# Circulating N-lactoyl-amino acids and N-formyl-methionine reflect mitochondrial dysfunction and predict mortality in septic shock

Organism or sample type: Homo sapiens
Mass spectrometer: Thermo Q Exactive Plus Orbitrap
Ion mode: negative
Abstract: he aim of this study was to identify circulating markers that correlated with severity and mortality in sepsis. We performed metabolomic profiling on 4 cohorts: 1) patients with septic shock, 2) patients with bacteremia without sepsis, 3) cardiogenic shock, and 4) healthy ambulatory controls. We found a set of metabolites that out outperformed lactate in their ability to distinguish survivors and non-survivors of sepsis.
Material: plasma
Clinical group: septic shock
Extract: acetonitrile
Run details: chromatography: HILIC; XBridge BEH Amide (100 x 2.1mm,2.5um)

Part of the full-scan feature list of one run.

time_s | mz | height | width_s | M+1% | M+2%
307 | 324.131 | 5.7e5 | 8 | - | -
307 | 491.729 | 5.7e5 | 8 | - | -
307 | 249.061 | 4.7e5 | 6 | - | -
307 | 624.339 | 4.3e5 | 6 | - | -
307 | 331.145 | 3.7e5 | 5 | - | -
307 | 86.025 | 3.7e5 | 8 | - | -
307 | 485.166 | 3.5e5 | 5 | - | -
308 | 348.143 | 9.0e5 | 6 | - | -
308 | 329.109 | 7.9e5 | 9 | - | -
308 | 237.091 | 4.8e5 | 9 | - | -
308 | 375.130 | 3.6e5 | 14 | - | -
308 | 265.093 | 3.1e5 | 5 | - | -
308 | 559.209 | 3.0e5 | 13 | - | -
308 | 266.140 | 2.8e5 | 5 | - | -
308 | 112.985 | 2.7e5 | 8 | - | -
308 | 109.041 | 2.5e5 | 10 | - | -
308 | 278.118 | 2.5e5 | 12 | - | -
308 | 179.082 | 1.7e5 | 9 | - | -
308 | 353.120 | 1.7e5 | 14 | - | -
308 | 321.130 | 1.0e5 | 8 | - | -
309 | 202.120 | 8.5e5 | 7 | - | -
309 | 269.088 | 7.8e5 | 13 | 27 | -
309 | 272.098 | 6.5e5 | 12 | - | -
309 | 311.110 | 6.2e5 | 6 | - | -
309 | 153.092 | 5.0e5 | 5 | - | -
309 | 378.151 | 4.4e5 | 15 | - | -
309 | 171.066 | 4.3e5 | 7 | - | -
309 | 317.130 | 4.3e5 | 5 | - | -
309 | 156.027 | 4.2e5 | 12 | - | -
309 | 162.059 | 4.0e5 | 6 | - | -
309 | 335.129 | 4.0e5 | 9 | - | -
309 | 120.057 | 3.7e5 | 10 | - | -
309 | 261.059 | 3.5e5 | 14 | - | -
309 | 219.064 | 3.4e5 | 6 | - | -
309 | 158.046 | 3.0e5 | 19 | - | -
309 | 104.062 | 2.8e5 | 12 | - | -
309 | 369.110 | 2.8e5 | 13 | - | -
309 | 91.004 | 2.7e5 | 12 | - | -
309 | 88.041 | 2.7e5 | 7 | - | -
309 | 321.080 | 2.6e5 | 15 | - | -
309 | 377.146 | 2.6e5 | 14 | - | -
309 | 307.084 | 1.6e5 | 9 | - | -
309 | 327.101 | 1.6e5 | 14 | - | -
309 | 151.059 | 1.5e5 | 7 | - | -
309 | 182.057 | 1.5e5 | 6 | - | -
309 | 171.027 | 1.1e5 | 14 | - | -
309 | 174.041 | 1.1e5 | 14 | - | -
309 | 283.264 | 1.1e5 | 19 | - | -
309 | 243.049 | 8.0e4 | 7 | - | -
311 | 122.045 | 1.0e6 | 10 | - | -
311 | 104.035 | 9.7e5 | 10 | - | -
311 | 99.009 | 9.0e5 | 13 | - | -
311 | 225.061 | 8.7e5 | 12 | - | -
311 | 97.030 | 8.6e5 | 12 | - | -
311 | 244.094 | 8.3e5 | 12 | - | -
311 | 115.040 | 7.9e5 | 13 | - | -
311 | 153.017 | 7.7e5 | 13 | - | -
311 | 316.117 | 7.3e5 | 5 | - | -
311 | 103.040 | 7.0e5 | 43 | - | -
311 | 567.318 | 6.7e5 | 5 | - | -
311 | 107.035 | 5.6e5 | 12 | - | -
311 | 77.016 | 5.4e5 | 9 | - | -
311 | 102.046 | 5.2e5 | 10 | - | -
311 | 231.082 | 4.8e5 | 12 | - | -
311 | 553.189 | 4.8e5 | 13 | - | -
311 | 112.017 | 4.8e5 | 13 | - | -
311 | 159.077 | 4.5e5 | 6 | - | -
311 | 81.035 | 4.2e5 | 12 | - | -
311 | 275.108 | 4.1e5 | 13 | - | -
311 | 370.156 | 3.7e5 | 10 | - | -
311 | 110.045 | 3.6e5 | 12 | - | -
311 | 227.079 | 2.6e5 | 12 | - | -
311 | 267.079 | 2.6e5 | 10 | - | -
311 | 169.070 | 2.5e5 | 7 | - | -
311 | 153.059 | 2.3e5 | 9 | - | -
311 | 120.045 | 2.3e5 | 13 | - | -
311 | 186.077 | 2.1e5 | 14 | - | -
311 | 86.052 | 2.1e5 | 10 | - | -
311 | 183.060 | 2.1e5 | 12 | - | -
311 | 107.042 | 1.8e5 | 6 | - | -
311 | 91.059 | 1.6e5 | 10 | - | -
311 | 159.030 | 1.6e5 | 17 | - | -
311 | 99.028 | 1.5e5 | 10 | - | -
311 | 552.191 | 1.5e5 | 9 | - | -
311 | 190.072 | 1.2e5 | 8 | - | -
311 | 387.122 | 1.1e5 | 5 | - | -
312 | 409.695 | 8.8e5 | 5 | 42 | -
312 | 431.161 | 6.8e5 | 5 | - | -
312 | 76.040 | 6.3e5 | 12 | - | -
312 | 439.161 | 6.3e5 | 5 | - | -
312 | 434.021 | 6.3e5 | 5 | - | -
312 | 364.137 | 5.8e5 | 12 | - | -
312 | 319.663 | 5.8e5 | 5 | - | -
312 | 412.705 | 5.4e5 | 5 | - | -
312 | 99.045 | 4.3e5 | 13 | - | -
312 | 407.096 | 3.5e5 | 10 | - | -
312 | 401.076 | 2.6e5 | 13 | - | -
312 | 277.087 | 2.5e5 | 7 | - | -
312 | 94.039 | 2.5e5 | 13 | - | -
312 | 201.038 | 2.4e5 | 13 | - | -
312 | 152.056 | 2.4e5 | 12 | - | -
312 | 204.051 | 2.1e5 | 8 | - | -
312 | 128.005 | 2.0e5 | 12 | - | -
312 | 207.051 | 2.0e5 | 14 | - | -
312 | 111.009 | 1.8e5 | 19 | - | -
312 | 76.028 | 1.2e5 | 5 | - | -
313 | 253.056 | 7.0e5 | 13 | - | -
313 | 215.067 | 7.0e5 | 5 | - | -
313 | 243.124 | 6.1e5 | 3 | - | -
313 | 117.032 | 5.3e5 | 7 | - | -
313 | 146.082 | 5.2e5 | 5 | - | -
313 | 217.108 | 4.7e5 | 6 | - | -
313 | 259.076 | 4.6e5 | 14 | - | -
313 | 282.084 | 4.3e5 | 8 | - | -
313 | 135.037 | 4.1e5 | 9 | - | -
313 | 495.224 | 3.8e5 | 5 | - | -
313 | 127.001 | 3.4e5 | 14 | - | -
313 | 89.028 | 3.3e5 | 7 | - | -
313 | 547.169 | 2.6e5 | 13 | - | -
313 | 215.022 | 2.2e5 | 6 | - | -
313 | 113.993 | 1.5e5 | 7 | - | -
313 | 498.063 | 1.4e5 | 5 | - | -
313 | 114.992 | 1.2e5 | 7 | - | -
314 | 162.041 | 4.0e5 | 7 | - | -
314 | 173.093 | 3.6e5 | 3 | - | -
314 | 193.072 | 3.2e5 | 7 | - | -
314 | 211.061 | 2.9e5 | 5 | - | -
314 | 303.113 | 2.9e5 | 5 | - | -
314 | 124.002 | 2.7e5 | 19 | - | -
315 | 271.006 | 5.6e5 | 5 | - | -
315 | 275.054 | 2.5e5 | 4 | - | -
315 | 159.041 | 2.0e5 | 7 | - | -
315 | 126.020 | 1.9e5 | 8 | - | -
315 | 125.018 | 1.8e5 | 5 | - | -
315 | 106.059 | 1.4e5 | 15 | - | -
315 | 105.047 | 1.3e5 | 29 | - | -
316 | 284.145 | 8.9e5 | 5 | - | -
316 | 96.021 | 7.4e5 | 6 | - | -
316 | 145.014 | 5.9e5 | 6 | - | -
316 | 278.070 | 5.4e5 | 5 | - | -
316 | 737.052 | 4.5e5 | 5 | - | -
316 | 256.094 | 3.4e5 | 4 | - | -
316 | 158.082 | 3.0e5 | 5 | - | -
316 | 287.089 | 2.9e5 | 7 | - | -
316 | 379.069 | 1.9e5 | 9 | - | -
316 | 172.025 | 1.7e5 | 5 | - | -
316 | 111.031 | 1.4e5 | 5 | - | -
316 | 143.107 | 8.1e4 | 11 | - | -
316 | 157.087 | 6.3e4 | 7 | - | -
317 | 245.043 | 7.8e5 | 5 | - | -
317 | 187.098 | 7.5e5 | 5 | - | -
317 | 225.088 | 4.1e5 | 5 | - | -
317 | 112.999 | 1.4e5 | 9 | - | -
317 | 199.007 | 1.3e5 | 7 | - | -
317 | 81.009 | 1.3e5 | 6 | - | -
317 | 110.025 | 7.7e4 | 5 | - | -
319 | 101.061 | 9.3e5 | 15 | - | -
319 | 333.069 | 8.2e5 | 5 | - | -
319 | 239.056 | 7.6e5 | 5 | - | -
319 | 211.028 | 6.2e5 | 8 | - | -
319 | 386.060 | 3.9e5 | 6 | - | -
319 | 278.981 | 3.0e5 | 7 | - | -
319 | 285.002 | 2.2e5 | 5 | - | -
319 | 117.929 | 1.8e5 | 17 | - | -
319 | 159.066 | 1.4e5 | 7 | - | -
319 | 134.895 | 1.4e5 | 5 | - | -
319 | 324.093 | 1.0e5 | 5 | - | -
319 | 97.005 | 9.4e4 | 5 | - | -
319 | 430.050 | 8.3e4 | 5 | - | -
319 | 114.934 | 7.9e4 | 5 | - | -
319 | 156.001 | 5.9e4 | 7 | - | -
320 | 322.083 | 7.0e5 | 5 | - | -
320 | 147.030 | 6.6e5 | 12 | - | -
320 | 279.053 | 5.4e5 | 4 | - | -
320 | 373.005 | 4.9e5 | 6 | - | -
320 | 328.103 | 3.5e5 | 6 | - | -
320 | 529.167 | 3.5e5 | 5 | - | -
320 | 353.090 | 3.4e5 | 4 | - | -
320 | 171.041 | 2.9e5 | 5 | - | -
320 | 415.183 | 1.9e5 | 8 | - | -
320 | 563.015 | 1.9e5 | 5 | - | -
320 | 193.035 | 1.7e5 | 20 | - | -
320 | 293.114 | 1.6e5 | 5 | - | -
320 | 224.980 | 1.2e5 | 5 | - | -
320 | 156.012 | 7.9e4 | 16 | - | -
320 | 172.958 | 4.4e4 | 5 | - | -
321 | 321.113 | 6.0e5 | 5 | - | -
321 | 379.146 | 4.9e5 | 5 | - | -
321 | 372.130 | 4.8e5 | 5 | - | -
321 | 160.062 | 4.1e5 | 5 | - | -
321 | 264.998 | 2.9e5 | 10 | - | -
321 | 134.977 | 2.5e5 | 5 | - | -
321 | 365.139 | 2.3e5 | 5 | - | -
321 | 157.062 | 2.0e5 | 8 | - | -
321 | 351.111 | 7.4e4 | 8 | - | -
321 | 126.905 | 7.0e4 | 10 | - | -
321 | 127.001 | 6.0e4 | 5 | - | -
321 | 122.036 | 5.0e4 | 7 | - | -
322 | 88.041 | 4.9e5 | 7 | - | -
322 | 394.135 | 3.5e5 | 6 | - | -
322 | 204.977 | 9.9e4 | 5 | - | -
322 | 302.954 | 9.3e4 | 6 | - | -
322 | 92.026 | 8.6e4 | 13 | - | -
322 | 106.041 | 6.0e4 | 12 | - | -
323 | 225.062 | 2.4e5 | 5 | - | -
323 | 264.073 | 2.1e5 | 4 | - | -
323 | 141.067 | 1.7e5 | 5 | - | -
323 | 146.082 | 1.6e5 | 6 | - | -
323 | 400.931 | 1.1e5 | 7 | - | -
323 | 296.882 | 7.7e4 | 6 | - | -
323 | 95.986 | 7.7e4 | 8 | - | -
323 | 254.891 | 6.2e4 | 5 | - | -
323 | 126.031 | 6.1e4 | 7 | - | -
325 | 337.054 | 8.7e5 | 6 | - | -
325 | 179.038 | 5.0e5 | 6 | - | -
325 | 343.074 | 4.8e5 | 6 | - | -
325 | 200.033 | 3.8e5 | 5 | - | -
325 | 181.072 | 3.7e5 | 5 | - | -
325 | 253.093 | 2.9e5 | 7 | - | -
325 | 247.023 | 2.7e5 | 6 | - | -
325 | 435.031 | 2.3e5 | 7 | - | -
325 | 215.104 | 1.8e5 | 6 | - | -
325 | 313.114 | 1.7e5 | 6 | - | -
325 | 217.012 | 1.7e5 | 6 | - | -
325 | 244.113 | 1.4e5 | 5 | - | -
325 | 265.075 | 1.1e5 | 8 | - | -
325 | 441.051 | 9.9e4 | 6 | - | -
325 | 146.025 | 7.4e4 | 13 | - | -
325 | 362.975 | 6.0e4 | 6 | - | -
325 | 129.092 | 5.8e4 | 6 | - | -
326 | 157.012 | 4.8e5 | 6 | - | -
326 | 187.001 | 4.4e5 | 8 | - | -
326 | 190.011 | 3.0e5 | 8 | - | -
326 | 277.033 | 2.5e5 | 11 | - | -
326 | 233.007 | 2.4e5 | 6 | - | -
326 | 143.970 | 2.4e5 | 13 | - | -
326 | 238.093 | 2.3e5 | 7 | - | -
326 | 127.051 | 1.3e5 | 5 | - | -
326 | 212.033 | 1.1e5 | 7 | - | -
326 | 283.053 | 1.1e5 | 6 | - | -
326 | 294.960 | 8.0e4 | 15 | - | -
326 | 352.868 | 6.5e4 | 5 | - | -
327 | 156.924 | 8.8e5 | 12 | - | -
327 | 101.061 | 8.6e5 | 13 | - | -
327 | 336.971 | 7.8e5 | 8 | 9 | 15
327 | 289.033 | 6.7e5 | 5 | - | -
327 | 156.980 | 5.8e5 | 15 | - | -
327 | 434.948 | 4.8e5 | 8 | - | -
327 | 157.003 | 4.1e5 | 15 | - | -
327 | 132.946 | 3.8e5 | 15 | - | -
327 | 532.925 | 2.3e5 | 12 | - | -
327 | 293.919 | 1.7e5 | 6 | - | -
327 | 134.944 | 1.3e5 | 15 | - | -
327 | 737.793 | 1.0e5 | 6 | - | -
327 | 394.859 | 7.3e4 | 6 | - | -
327 | 113.036 | 6.8e4 | 13 | - | -
327 | 498.908 | 4.2e4 | 7 | - | -
328 | 588.834 | 9.2e5 | 13 | 16 | 44
328 | 452.902 | 8.9e5 | 13 | 12 | 34
328 | 784.788 | 6.8e5 | 7 | 34 | 55
328 | 490.857 | 6.8e5 | 16 | 10 | 38
328 | 550.878 | 6.0e5 | 13 | 16 | 41
328 | 604.866 | 5.2e5 | 8 | - | -
328 | 238.994 | 4.8e5 | 12 | - | -
328 | 648.853 | 4.4e5 | 13 | - | -
328 | 354.924 | 4.2e5 | 14 | - | -
328 | 433.906 | 4.1e5 | 12 | - | -
328 | 394.878 | 3.6e5 | 17 | - | -
328 | 884.763 | 2.4e5 | 8 | - | -
328 | 606.864 | 2.3e5 | 13 | - | -
328 | 531.883 | 2.3e5 | 7 | - | -
328 | 650.851 | 2.2e5 | 12 | - | -
328 | 650.875 | 2.1e5 | 6 | - | -
328 | 214.955 | 1.9e5 | 17 | - | -
328 | 690.808 | 1.5e5 | 6 | - | -
328 | 412.908 | 1.4e5 | 10 | - | -
328 | 748.849 | 1.4e5 | 5 | - | -
328 | 788.785 | 1.1e5 | 10 | - | -
328 | 436.946 | 1.1e5 | 12 | - | -
328 | 391.896 | 1.1e5 | 12 | - | -
328 | 356.923 | 8.3e4 | 13 | - | -
328 | 88.238 | 8.2e4 | 9 | - | -
328 | 353.170 | 6.2e4 | 7 | - | -
329 | 744.853 | 8.9e5 | 6 | 17 | 56
329 | 356.940 | 6.3e5 | 10 | 12 | -
329 | 454.919 | 5.9e5 | 12 | - | -
329 | 552.896 | 5.0e5 | 6 | - | -
329 | 338.929 | 4.6e5 | 13 | - | -
329 | 842.829 | 3.5e5 | 6 | - | -
329 | 882.765 | 3.2e5 | 6 | - | -
329 | 237.953 | 3.0e5 | 13 | - | -
329 | 436.906 | 2.5e5 | 12 | - | -
329 | 108.013 | 2.5e5 | 5 | - | -
329 | 155.924 | 2.5e5 | 12 | - | -
329 | 158.069 | 2.4e5 | 15 | - | -
329 | 205.989 | 2.0e5 | 5 | - | -
329 | 844.828 | 1.8e5 | 7 | - | -
329 | 240.952 | 1.8e5 | 12 | - | -
329 | 435.904 | 1.6e5 | 10 | - | -
329 | 258.964 | 1.5e5 | 9 | - | -
329 | 980.741 | 1.5e5 | 8 | - | -
329 | 534.884 | 1.4e5 | 9 | - | -
329 | 122.960 | 1.2e5 | 12 | - | -
329 | 340.927 | 1.0e5 | 12 | - | -
329 | 644.800 | 1.0e5 | 16 | - | -
329 | 99.976 | 7.5e4 | 5 | - | -
329 | 394.896 | 7.4e4 | 7 | - | -
329 | 438.904 | 7.0e4 | 10 | - | -
329 | 129.967 | 6.1e4 | 10 | - | -
330 | 256.947 | 3.7e5 | 17 | - | -
330 | 285.085 | 1.5e5 | 7 | - | -
330 | 171.006 | 1.4e5 | 8 | - | -
330 | 314.931 | 1.1e5 | 13 | - | -
330 | 139.000 | 1.1e5 | 17 | - | -
330 | 982.737 | 9.8e4 | 9 | - | -
330 | 230.043 | 9.6e4 | 12 | - | -
330 | 328.900 | 9.5e4 | 12 | - | -
330 | 742.777 | 8.7e4 | 14 | - | -
332 | 228.028 | 7.2e5 | 7 | - | -
332 | 577.925 | 6.8e5 | 6 | - | -
332 | 678.912 | 5.1e5 | 6 | - | -
332 | 339.961 | 4.1e5 | 6 | - | -
332 | 156.963 | 3.7e5 | 9 | - | -
332 | 170.033 | 3.7e5 | 5 | - | -
332 | 675.902 | 3.2e5 | 5 | - | -
332 | 538.925 | 3.0e5 | 6 | - | -
332 | 187.108 | 2.8e5 | 6 | - | -
332 | 579.924 | 2.6e5 | 6 | - | -
332 | 156.974 | 2.5e5 | 12 | - | -
332 | 680.912 | 2.3e5 | 6 | - | -
332 | 260.064 | 1.9e5 | 5 | - | -
332 | 326.940 | 1.9e5 | 6 | - | -
332 | 419.016 | 1.7e5 | 5 | - | -
332 | 190.024 | 1.6e5 | 6 | - | -
332 | 157.123 | 1.4e5 | 26 | - | -
332 | 522.894 | 1.2e5 | 6 | - | -
332 | 510.885 | 1.1e5 | 8 | - | -
332 | 486.955 | 9.7e4 | 5 | - | -
332 | 778.889 | 9.4e4 | 5 | - | -
332 | 113.001 | 8.9e4 | 14 | - | -
332 | 158.967 | 5.1e4 | 13 | - | -
332 | 355.929 | 4.3e4 | 8 | - | -
333 | 417.018 | 9.8e5 | 5 | - | -
333 | 157.057 | 9.7e5 | 5 | - | -
333 | 414.008 | 9.2e5 | 5 | - | -
333 | 342.971 | 7.5e5 | 6 | - | -
333 | 172.012 | 7.1e5 | 6 | - | -
333 | 173.053 | 6.1e5 | 8 | - | -
333 | 514.995 | 5.8e5 | 5 | - | -
333 | 316.031 | 5.7e5 | 5 | - | -
333 | 156.927 | 5.6e5 | 6 | - | -
333 | 511.985 | 5.4e5 | 5 | - | -
333 | 97.977 | 5.3e5 | 14 | - | -
333 | 440.948 | 4.9e5 | 7 | - | -
333 | 319.041 | 4.4e5 | 5 | - | -
333 | 191.007 | 3.6e5 | 5 | - | -
333 | 93.055 | 3.4e5 | 6 | - | -
333 | 169.002 | 3.4e5 | 7 | - | -
333 | 147.017 | 3.2e5 | 5 | - | -
333 | 170.043 | 3.1e5 | 7 | - | -
333 | 612.972 | 3.0e5 | 5 | - | -
333 | 175.012 | 3.0e5 | 7 | - | -
333 | 92.048 | 3.0e5 | 5 | - | -
333 | 609.962 | 3.0e5 | 5 | - | -
333 | 437.938 | 2.9e5 | 7 | - | -
333 | 217.051 | 2.7e5 | 5 | - | -
333 | 776.889 | 2.5e5 | 5 | - | -
333 | 217.042 | 2.4e5 | 3 | - | -
333 | 344.969 | 2.4e5 | 5 | - | -
333 | 410.998 | 2.3e5 | 5 | - | -
333 | 285.992 | 2.2e5 | 6 | - | -
333 | 244.994 | 2.1e5 | 6 | - | -
333 | 620.870 | 2.1e5 | 5 | - | -
333 | 718.848 | 2.1e5 | 5 | - | -
333 | 535.915 | 1.8e5 | 5 | - | -
333 | 187.997 | 1.8e5 | 6 | - | -
333 | 424.917 | 1.7e5 | 5 | - | -
333 | 516.993 | 1.7e5 | 5 | - | -
333 | 172.002 | 1.5e5 | 7 | - | -
333 | 89.038 | 1.5e5 | 5 | - | -
333 | 241.984 | 1.4e5 | 5 | - | -
333 | 442.946 | 1.4e5 | 7 | - | -
333 | 375.009 | 1.2e5 | 8 | - | -
333 | 295.906 | 1.2e5 | 17 | - | -
333 | 677.902 | 1.2e5 | 5 | - | -
333 | 323.929 | 1.1e5 | 6 | - | -
333 | 222.048 | 7.3e4 | 8 | - | -
333 | 258.945 | 7.3e4 | 14 | - | -
334 | 260.076 | 8.0e5 | 5 | - | -
334 | 168.078 | 7.1e5 | 10 | - | -
334 | 257.066 | 4.7e5 | 5 | - | -
334 | 423.994 | 3.7e5 | 5 | - | -
334 | 263.094 | 2.8e5 | 6 | - | -
334 | 168.018 | 2.3e5 | 6 | - | -
334 | 484.938 | 1.6e5 | 8 | - | -
334 | 265.995 | 1.6e5 | 5 | - | -
334 | 205.083 | 8.3e4 | 7 | - | -
335 | 119.017 | 9.9e5 | 6 | - | -
335 | 83.025 | 9.7e5 | 8 | 5 | -
335 | 326.016 | 4.0e5 | 6 | - | -
